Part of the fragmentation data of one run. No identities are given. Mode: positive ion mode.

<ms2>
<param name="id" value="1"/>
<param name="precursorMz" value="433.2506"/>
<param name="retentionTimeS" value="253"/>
<m_z>245.139 227.127 415.232 397.223 433.257 398.224 125.096 416.239 246.143 228.132 189.113 247.142 226.075 97.102 389.181 328.188 328.148 105.070 282.882 372.098 161.022 190.114 381.204 91.050 120.057 387.194 268.165 274.054 321.109 345.101 413.379 121.097 164.117 171.103 218.106 233.113</m_z>
<rel_int>100 60 59 20 19 15 14 12 11 10 7 7 7 6 6 5 5 5 5 5 4 4 4 4 4 4 4 4 4 4 4 4 4 4 4 4</rel_int>
</ms2>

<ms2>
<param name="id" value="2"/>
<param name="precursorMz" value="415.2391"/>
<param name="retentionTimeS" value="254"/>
<m_z>227.126 189.115 171.101 125.095 397.218 250.151 169.105 295.112 205.128 209.160 202.027 259.104 354.127 245.102 341.190 357.059 235.109 107.083 171.032 249.159 261.153 273.162 105.070 108.088 283.123 343.228 398.237 399.198 413.279 167.070 261.112 399.231</m_z>
<rel_int>100 67 56 45 38 33 32 32 28 28 26 26 26 25 25 25 24 23 23 23 23 23 22 22 22 22 22 22 22 20 20 20</rel_int>
</ms2>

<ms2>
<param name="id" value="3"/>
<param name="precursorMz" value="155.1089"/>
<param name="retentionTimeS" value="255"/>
<m_z>109.101 137.096 155.108 113.964 110.107 138.100 95.051 106.997 107.088 152.048 153.123 99.046 105.036 137.065</m_z>
<rel_int>100 24 13 12 12 8 7 5 5 5 5 5 5 5</rel_int>
</ms2>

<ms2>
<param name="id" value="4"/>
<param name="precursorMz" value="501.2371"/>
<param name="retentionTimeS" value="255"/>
<m_z>501.230 261.112 436.724 120.079 372.182 435.296 155.066 205.039 248.986 397.255 143.108 168.055 177.114 199.121 206.034 277.181 137.063 353.095 157.083 257.117 337.023 445.316 481.304 241.140 245.139 264.033 331.126 485.290 486.293 499.262 465.269 468.266 498.198</m_z>
<rel_int>100 10 10 9 8 8 8 8 8 8 7 7 7 7 7 7 7 7 7 7 7 7 7 6 6 6 6 6 6 6 6 6 4</rel_int>
</ms2>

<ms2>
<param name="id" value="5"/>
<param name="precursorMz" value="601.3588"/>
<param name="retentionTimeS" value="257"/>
<m_z>283.170 107.050 284.172 147.080 598.262 199.113 365.136 383.739 177.112 190.132 210.112 263.187 506.652 221.144 593.017 262.117 349.202 133.059 285.175 317.036 442.146 149.098 222.141 235.789 257.095 385.205 484.760 147.112 181.103 216.126 339.129 366.138 391.206 122.103 246.920 285.046</m_z>
<rel_int>100 58 38 17 14 10 10 10 10 10 10 10 10 9 9 9 9 9 9 9 9 8 8 8 8 8 8 8 8 8 8 8 8 8 8 8</rel_int>
</ms2>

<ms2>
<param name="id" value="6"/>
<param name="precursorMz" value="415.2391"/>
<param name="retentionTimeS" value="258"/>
<m_z>415.233 227.128 228.130 171.101 189.115 397.223 271.149 172.103 125.094 167.064 235.127 398.221 191.116 205.056 265.110 191.066 209.122 325.245 353.245 367.156 105.070 135.043 135.087 181.122 311.187 305.180 326.228 351.248 413.420 108.085 153.104 209.157 227.094 265.175 317.153 341.025</m_z>
<rel_int>100 32 18 15 12 10 9 8 6 6 5 5 5 5 5 5 5 5 5 5 5 5 5 5 5 5 5 5 5 4 4 4 4 4 4 4</rel_int>
</ms2>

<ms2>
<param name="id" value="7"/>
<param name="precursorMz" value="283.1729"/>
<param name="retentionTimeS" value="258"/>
<m_z>107.050 189.129 133.061 265.153 133.093 181.119 189.166 147.080 106.999 252.045 95.085 233.107 107.073 243.224 245.002 263.174 121.064 191.171 242.250 167.146 257.079 265.250 267.194 105.071</m_z>
<rel_int>100 23 17 14 10 9 9 9 8 8 8 8 8 8 8 8 7 7 7 7 7 7 7 5</rel_int>
</ms2>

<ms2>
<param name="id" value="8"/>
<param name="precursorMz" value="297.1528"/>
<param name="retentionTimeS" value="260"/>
<m_z>107.050 108.053 257.245 133.064 275.259 274.122 295.148 123.117 135.112 258.248 109.096 133.103 165.068 285.036 137.135 241.199 134.070 239.090 250.123 258.116 277.173 103.077 123.003 173.134 177.098 238.106 239.232</m_z>
<rel_int>100 15 13 8 5 5 5 4 3 3 3 2 2 2 2 2 2 2 2 2 2 2 2 2 2 2 2</rel_int>
</ms2>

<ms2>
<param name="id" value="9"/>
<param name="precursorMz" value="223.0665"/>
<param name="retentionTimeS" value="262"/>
<m_z>207.034 223.063 93.072 208.032 209.012 199.068 107.065 177.099 191.003 142.972 150.074 159.966 180.053 182.057 184.088 201.113 121.066 137.007 162.010 162.973 164.981 169.037 179.102 113.061 137.973 151.071 164.117 175.971 210.993 221.097 133.100 135.075 189.123 141.963</m_z>
<rel_int>100 97 50 49 49 41 40 37 35 34 34 34 34 34 34 34 32 32 32 32 32 32 32 29 29 29 29 29 29 29 28 28 28 19</rel_int>
</ms2>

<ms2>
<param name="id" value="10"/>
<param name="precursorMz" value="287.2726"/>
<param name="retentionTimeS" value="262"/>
<m_z>226.217 270.241 227.217 248.105 135.008 137.135 191.179 149.131 217.203 103.075 126.100 258.093 223.170 246.208 171.092 233.071 243.247 271.240 237.095 269.257 285.279</m_z>
<rel_int>100 29 14 9 8 8 8 8 8 7 7 7 7 7 6 6 6 6 5 5 5</rel_int>
</ms2>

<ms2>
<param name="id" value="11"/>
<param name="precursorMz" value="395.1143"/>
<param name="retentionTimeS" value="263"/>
<m_z>395.110 380.094 393.220 249.157 133.959 209.132 110.070 189.188 265.071 280.100 293.168 321.179 251.199 277.140 377.320 337.155 339.166 346.214 374.210 238.060 349.220 393.174 393.267 157.103</m_z>
<rel_int>100 9 9 8 8 8 7 7 7 7 7 7 6 6 6 6 6 6 6 6 6 5 5 4</rel_int>
</ms2>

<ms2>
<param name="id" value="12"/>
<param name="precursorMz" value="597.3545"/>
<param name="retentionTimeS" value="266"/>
<m_z>255.231 163.063 256.235 237.217 163.036 595.342 273.238 137.131 315.201 581.262 95.089 229.846 121.099 205.082 457.299 577.549 582.178 123.118 238.217 267.159 318.159 149.135 203.111 391.052 121.066 127.042 133.084 178.071 214.000 231.020 303.269 351.166 361.229 427.093 551.303 579.294</m_z>
<rel_int>100 26 18 12 12 12 11 10 10 10 10 10 9 9 9 9 9 9 9 9 9 8 8 8 8 8 8 8 8 8 8 8 8 8 8 8</rel_int>
</ms2>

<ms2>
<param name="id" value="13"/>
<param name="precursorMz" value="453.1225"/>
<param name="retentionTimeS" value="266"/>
<m_z>453.118 438.087 451.221 423.074 239.091 359.241 210.112 390.271 251.105 341.245 347.099 450.750 281.129 451.272 300.968 429.677 199.043 204.147 282.207 289.092 391.206 415.042 432.873 439.079 451.311 145.101 203.114 323.143 326.666 363.265 385.139 423.731 435.180 137.061 213.106 285.274</m_z>
<rel_int>100 16 11 9 9 8 7 7 6 6 6 6 6 6 6 6 5 5 5 5 5 5 5 5 5 5 5 5 5 5 5 5 5 5 5 5</rel_int>
</ms2>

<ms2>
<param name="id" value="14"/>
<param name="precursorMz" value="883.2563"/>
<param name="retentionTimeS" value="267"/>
<m_z>453.116 423.071 454.118 883.246 424.069 455.117 438.091 471.121 153.092 440.109 690.745 563.573 668.377 408.049 439.089 489.997 202.109 229.063 405.246 119.090 442.083 451.953 646.923 689.408 761.111 97.073 185.063 195.062 220.119 255.151 267.052 454.315 129.076 211.056 301.065 501.123</m_z>
<rel_int>100 48 22 15 13 7 5 5 5 4 4 4 4 4 4 4 3 3 3 3 3 3 3 3 3 3 3 3 3 3 3 3 3 3 3 3</rel_int>
</ms2>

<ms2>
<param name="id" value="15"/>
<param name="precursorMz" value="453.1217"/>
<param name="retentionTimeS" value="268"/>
<m_z>453.115 423.071 438.094 433.283 451.220 143.108 119.018 442.176 185.117 283.126 424.089 451.271 199.147 299.112 385.203 394.410 157.083 243.117 136.989 367.095 212.036 261.103 269.998 309.139 351.204 385.158 399.659 155.072 163.138 319.160 391.245 400.247 439.213 127.071 137.093 175.015</m_z>
<rel_int>100 9 8 5 5 5 5 4 4 4 4 4 4 4 4 4 4 4 4 4 3 3 3 3 3 3 3 3 3 3 3 3 3 3 3 3</rel_int>
</ms2>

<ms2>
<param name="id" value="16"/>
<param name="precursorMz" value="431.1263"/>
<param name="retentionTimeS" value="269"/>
<m_z>287.053 343.043 358.072 311.059 429.230 386.048 395.275 401.084 377.275 403.112 355.073 340.060 139.051 213.054 243.179 324.037 329.074 329.157 341.051 145.103 157.105 250.155 260.122 269.052 122.024 125.093 179.078 217.042 411.207 185.076 201.088 203.089 257.086 286.047 309.205 314.168</m_z>
<rel_int>100 78 59 51 51 46 46 46 42 42 41 39 38 38 38 37 37 37 37 35 35 35 35 35 34 34 34 34 34 32 32 32 32 32 32 32</rel_int>
</ms2>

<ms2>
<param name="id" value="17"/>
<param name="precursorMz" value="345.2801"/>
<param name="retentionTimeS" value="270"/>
<m_z>226.216 227.220 163.076</m_z>
<rel_int>100 24 7</rel_int>
</ms2>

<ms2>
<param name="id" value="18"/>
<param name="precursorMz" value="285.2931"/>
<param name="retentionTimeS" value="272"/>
<m_z>285.291 240.231 241.235 117.072 198.032 257.248 105.068 215.072 97.065 201.076 265.246 269.168 145.120 164.000 193.163 226.253 243.219 261.236 169.103 173.131 229.075 135.110 151.110 199.060 225.061 253.087 266.204</m_z>
<rel_int>100 65 13 8 7 7 7 7 6 6 6 6 6 6 6 6 6 6 5 5 5 5 5 5 5 5 5</rel_int>
</ms2>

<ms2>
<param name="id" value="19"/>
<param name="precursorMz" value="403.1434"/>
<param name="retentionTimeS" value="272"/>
<m_z>403.139 401.121 330.069 315.052 241.051 287.056 316.053 329.062 280.036 373.090 266.058 281.046 177.057 284.070 254.056 312.062 243.165 310.085 328.044 357.058 257.078 283.063 326.079 284.042 296.104 162.096 256.074 333.064 343.037 253.059 259.165 275.049 343.078 388.110 327.051 95.958</m_z>
<rel_int>100 21 15 12 8 8 7 7 7 7 6 6 6 6 6 6 6 6 6 6 5 5 5 5 5 5 5 5 5 4 4 4 4 4 4 4</rel_int>
</ms2>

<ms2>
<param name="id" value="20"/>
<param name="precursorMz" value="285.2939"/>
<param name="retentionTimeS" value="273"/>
<m_z>240.233 241.236 167.141 243.235 170.123 148.076 242.043 109.098 112.124 201.080 192.997 251.209 97.102 139.074 197.157 252.158 256.263 258.065 261.233 283.123 101.064 120.073 129.051 136.087 153.089 153.129 171.107 181.119 229.202 254.250 103.078 145.981 193.166 207.218 244.865 266.160</m_z>
<rel_int>100 17 10 10 7 6 6 6 6 6 5 5 5 5 5 5 5 5 5 5 5 5 5 5 5 5 5 5 5 5 5 5 5 5 5 5</rel_int>
</ms2>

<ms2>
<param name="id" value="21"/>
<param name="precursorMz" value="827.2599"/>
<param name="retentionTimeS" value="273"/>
<m_z>425.119 423.104 426.124 395.075 424.111 410.096 393.058 396.066 827.256 367.078 427.126 443.121 421.220 825.238 365.289 223.126 669.179 545.674 811.083 419.962 426.231 422.287 685.072 697.345 249.190 307.278 378.084 492.169 507.369 742.338 341.991 377.082 409.122 499.606 625.342 131.085</m_z>
<rel_int>100 41 19 18 16 12 11 10 10 8 7 7 7 7 7 6 6 6 6 6 6 5 5 5 5 5 5 5 5 5 5 5 5 5 5 5</rel_int>
</ms2>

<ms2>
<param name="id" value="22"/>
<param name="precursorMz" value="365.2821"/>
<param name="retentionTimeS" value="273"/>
<m_z>365.278 262.213 307.275 240.231 109.066 128.046 141.089 126.053 223.120 224.027 329.074 363.242 349.046 263.216 308.285 105.068 123.117 151.145 211.093 157.120</m_z>
<rel_int>100 29 6 6 4 4 4 4 4 4 4 4 4 4 4 3 3 3 3 3</rel_int>
</ms2>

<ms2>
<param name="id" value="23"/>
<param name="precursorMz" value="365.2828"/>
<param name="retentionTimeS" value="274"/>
<m_z>307.272 262.215 157.121 126.055 308.280 119.088 362.767 363.214 363.170 148.085 165.050 263.215 287.198 110.073 149.132 173.113 345.297 240.230 262.159 358.183 183.893 211.143 321.295 327.162 99.073 112.057 121.101 135.085 201.161 291.198 331.948 335.252 345.208 349.262 363.265 349.184</m_z>
<rel_int>100 76 30 23 15 14 14 14 13 12 12 12 12 12 12 12 12 11 11 11 11 11 11 11 10 10 10 10 10 10 10 10 10 10 10 8</rel_int>
</ms2>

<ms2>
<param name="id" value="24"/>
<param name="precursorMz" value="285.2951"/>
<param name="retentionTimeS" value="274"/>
<m_z>240.229 243.230 106.092 247.182 177.152 266.173 127.053 213.109 226.118 251.203 262.237 95.087 125.093 135.122 235.173 115.074 139.110 205.000 265.181 270.203 109.102 151.108 101.056 127.116 149.132 177.175 187.162 209.108 231.168 243.980 283.276</m_z>
<rel_int>100 30 24 21 20 20 19 19 19 19 19 18 18 18 18 18 18 18 18 18 17 17 16 16 16 16 16 16 16 16 11</rel_int>
</ms2>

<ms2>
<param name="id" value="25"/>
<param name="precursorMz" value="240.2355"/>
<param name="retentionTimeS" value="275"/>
<m_z>240.232 163.074 105.033 193.124 99.083 217.121 121.100 179.075 135.118 195.136 223.205 238.069 160.989 218.089 109.101 127.078 135.043 161.130 237.094 125.102 151.152 173.170 187.151 191.127 201.776 117.055 139.114 199.113 202.064</m_z>
<rel_int>100 13 6 5 5 3 3 3 3 3 3 3 2 2 2 2 2 2 2 2 2 2 2 2 2 2 2 2 2</rel_int>
</ms2>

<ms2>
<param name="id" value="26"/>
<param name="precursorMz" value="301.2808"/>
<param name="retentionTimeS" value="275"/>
<m_z>240.232 241.234 259.246 254.245 261.104 139.046 177.170 242.049 126.100 134.038 245.082 254.909 236.103 215.081 237.097 238.026 239.101</m_z>
<rel_int>100 18 5 5 4 4 4 4 4 4 4 4 3 3 3 3 3</rel_int>
</ms2>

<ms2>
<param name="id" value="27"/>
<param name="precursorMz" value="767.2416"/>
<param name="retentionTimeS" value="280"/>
<m_z>425.120 365.099 366.101 426.124 395.078 367.105 767.246 336.055 159.067 313.182 335.050 290.686 507.325 219.138 425.213 601.027 365.223 554.009 396.006 192.981 426.218 165.071 396.106 276.071 366.204 451.235 498.034 556.253 638.767 107.085 131.087 147.119 337.045 421.152 632.831 307.191</m_z>
<rel_int>100 93 26 26 22 15 11 9 9 9 9 8 8 8 7 7 7 7 7 7 7 6 6 6 6 6 6 6 6 6 6 6 6 6 6 5</rel_int>
</ms2>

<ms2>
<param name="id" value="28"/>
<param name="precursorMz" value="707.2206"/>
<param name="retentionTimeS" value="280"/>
<m_z>365.101 366.103 335.052 180.958 705.368 422.250 663.395 507.314 161.095 449.168 570.817 114.048 143.051 201.042 231.099 293.043 325.122 349.153 353.267 398.217 263.084 368.112 544.977 175.057 182.164 274.053 362.757 363.212 363.257 366.230 395.203 411.195 579.351 602.197 700.361 127.040</m_z>
<rel_int>100 28 15 12 11 10 10 9 9 9 9 8 8 8 8 8 8 8 8 8 8 8 8 7 7 7 7 7 7 7 7 7 7 7 7 7</rel_int>
</ms2>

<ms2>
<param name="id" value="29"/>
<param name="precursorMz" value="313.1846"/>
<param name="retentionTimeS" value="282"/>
<m_z>280.264 313.182 298.272 250.254 149.061 197.191 278.246 109.101 245.220 285.684 123.067 128.082 262.252 275.200 311.223 97.992 120.083 165.030 179.182 185.130 272.128 278.216 93.059 101.096 162.123 219.215 235.156 121.096 238.250 248.243 279.185 145.103 150.064 193.050 254.021 263.229</m_z>
<rel_int>100 33 21 20 11 9 8 5 5 5 5 5 5 5 5 4 4 4 4 4 4 4 4 4 4 4 4 4 4 4 4 4 4 4 4 4</rel_int>
</ms2>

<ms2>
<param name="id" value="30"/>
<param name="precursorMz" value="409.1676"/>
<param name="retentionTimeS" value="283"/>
<m_z>349.124 201.127 361.218 238.109 227.106 265.178 268.113 368.151 371.251 121.101 246.058 293.177 331.180 333.169 249.086 279.156 279.229 335.048 349.246 235.136 235.200 281.149 357.239 363.129 384.199 393.245 406.159 352.215 369.176 407.244 338.277</m_z>
<rel_int>100 97 97 83 77 77 73 73 73 70 70 70 70 70 67 67 67 67 67 63 63 63 63 63 63 63 63 60 53 53 47</rel_int>
</ms2>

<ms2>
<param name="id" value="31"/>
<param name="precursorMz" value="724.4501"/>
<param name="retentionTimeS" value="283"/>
<m_z>409.163 410.163 411.177 471.238 556.966 721.452 295.683 238.149 445.124 636.367 518.182 176.103 155.098 299.284 385.228 395.213 707.387 209.085 235.130 439.221 498.771 504.207 212.984 221.135 263.232 285.180 305.230 370.730 379.250 437.298 166.086 326.167 334.285 406.151</m_z>
<rel_int>100 24 11 8 7 7 7 6 6 6 6 5 5 5 5 5 5 5 5 5 5 5 5 5 5 5 5 5 5 5 5 5 5 5</rel_int>
</ms2>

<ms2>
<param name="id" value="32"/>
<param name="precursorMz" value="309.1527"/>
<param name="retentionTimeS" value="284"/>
<m_z>309.148 137.059 235.076 267.101 255.101 147.046 162.069 175.074 157.067 178.075 201.089 102.044 259.113 249.128 161.060 229.086 131.049 107.047 133.065 91.056 129.069 147.082 163.076 307.185 122.036 116.061 277.126 207.080 221.130 268.102 177.091 119.047 148.048 128.059 173.097 185.096</m_z>
<rel_int>100 39 25 24 21 21 18 16 15 14 13 12 12 12 12 12 11 11 11 10 10 10 10 10 10 9 9 8 8 8 8 8 8 7 7 7</rel_int>
</ms2>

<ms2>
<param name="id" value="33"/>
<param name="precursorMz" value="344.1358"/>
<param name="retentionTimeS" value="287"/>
<m_z>344.132 155.071 163.076 240.232 273.064 291.073 251.081 163.030 211.058 111.046 211.021 232.088 261.879 275.091 311.220 109.098 113.056 181.063 188.110 249.058 254.252 189.114 214.114 255.054 327.158 137.135 196.025 252.086 173.081 241.234 253.083 111.076 156.075 212.068 229.072 244.884</m_z>
<rel_int>100 12 9 9 7 7 6 4 4 3 3 3 3 3 3 3 3 3 3 3 3 3 3 3 3 2 2 2 2 2 2 2 2 2 2 2</rel_int>
</ms2>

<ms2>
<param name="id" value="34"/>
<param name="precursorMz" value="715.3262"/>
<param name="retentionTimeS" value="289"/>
<m_z>288.287 711.375 431.137 433.140 311.667 605.892 712.378 317.199 436.001 697.071 378.723 306.073 309.107 448.300 384.074 708.254 155.088 269.142 279.159 305.156 370.248 107.085 355.115 403.104 555.264 456.136 694.326 337.103</m_z>
<rel_int>100 94 89 86 83 83 74 71 71 69 66 63 63 63 60 60 57 57 57 57 57 54 54 54 54 49 46 40</rel_int>
</ms2>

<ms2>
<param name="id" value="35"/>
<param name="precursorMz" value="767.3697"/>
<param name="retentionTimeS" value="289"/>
<m_z>335.220 337.105 455.131 336.224 425.085 333.200 337.222 333.156 317.223 336.163 151.076 599.303 765.394 331.028 762.927 193.113 356.112 420.255 569.346 583.815 217.132 423.199 485.298 566.337 629.325 119.051 131.951 137.058 310.272 338.192 338.236 349.231 544.986 598.160 687.383 287.154</m_z>
<rel_int>100 39 34 31 16 11 10 9 8 8 8 8 7 7 7 6 6 6 6 6 6 6 6 6 6 6 6 6 6 6 6 6 6 6 6 5</rel_int>
</ms2>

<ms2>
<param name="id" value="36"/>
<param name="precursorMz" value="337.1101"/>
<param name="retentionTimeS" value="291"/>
<m_z>337.105 335.224 335.293 317.289 117.074 95.052 133.082 155.107 270.033 298.153 311.208 319.213 334.297 272.115 277.977 330.161 211.073 291.018 295.215 145.086 175.149 263.171 115.059 250.242 301.151 320.237</m_z>
<rel_int>100 28 12 11 10 9 9 9 9 9 9 9 9 8 8 8 8 8 8 8 8 8 7 7 7 7</rel_int>
</ms2>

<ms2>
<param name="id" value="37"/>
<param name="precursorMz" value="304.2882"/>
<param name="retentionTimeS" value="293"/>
<m_z>304.284 256.265 286.276 287.201 268.263 251.231 118.085 301.206 104.070 205.159 186.127 217.124 228.059 230.081 275.108 129.062 171.117 211.174 240.101 257.268 285.237 157.092 283.112 151.039 175.107 188.000 207.120 269.268 95.085 113.060 130.121 229.190 270.187 286.158 289.152 269.188</m_z>
<rel_int>100 13 11 10 8 8 8 8 7 7 7 7 7 7 7 7 6 6 6 6 6 6 6 6 6 6 6 6 5 5 5 5 5 5 5 5</rel_int>
</ms2>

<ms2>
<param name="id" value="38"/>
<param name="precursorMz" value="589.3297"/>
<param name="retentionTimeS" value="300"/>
<m_z>401.219 415.233 571.309 553.301 554.304 227.128 383.204 402.221 397.233 228.129 384.212 213.111 572.326 572.298 555.316 125.095 416.236 161.097 165.132 291.160 243.151 587.323 167.107 287.164 223.123 289.172 366.208 385.255 439.250 459.282 107.048 542.358 259.081 349.265 94.070 143.110</m_z>
<rel_int>100 83 77 51 40 33 32 24 22 19 17 15 14 14 13 12 12 11 11 11 11 11 10 10 10 10 10 10 10 10 9 9 9 9 9 9</rel_int>
</ms2>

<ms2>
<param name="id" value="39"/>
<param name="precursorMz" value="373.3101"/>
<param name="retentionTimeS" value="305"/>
<m_z>254.248 373.306 255.251 371.294 356.211 313.212 357.208 292.189 247.245 301.092 303.204 191.107 269.266 353.958 193.160 361.082 164.112 164.142 189.054 275.200 325.133 128.934 147.119 199.127 313.175 330.269 340.184 357.135 371.217 100.077 118.085 158.051 175.143 187.137 209.191 280.056</m_z>
<rel_int>100 54 19 6 5 5 4 4 4 4 4 3 3 3 3 3 3 3 3 3 3 3 3 3 3 3 3 3 3 3 3 3 3 3 3 3</rel_int>
</ms2>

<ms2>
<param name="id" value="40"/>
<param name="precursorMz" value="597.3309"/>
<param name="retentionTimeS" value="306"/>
<m_z>597.324 595.344 265.132 383.163 108.085 235.087 144.108 387.968 404.190 426.181 189.095 230.166 235.908 155.061 409.242 583.318 125.056 212.027 249.105 311.180 378.144 519.110 594.369 311.187 227.133</m_z>
<rel_int>100 18 10 10 10 10 9 9 9 9 8 8 8 8 8 8 8 8 8 8 8 8 8 7 5</rel_int>
</ms2>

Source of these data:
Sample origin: Homo sapiens
Mass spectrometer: maXis
Material: skin swab
Dataset: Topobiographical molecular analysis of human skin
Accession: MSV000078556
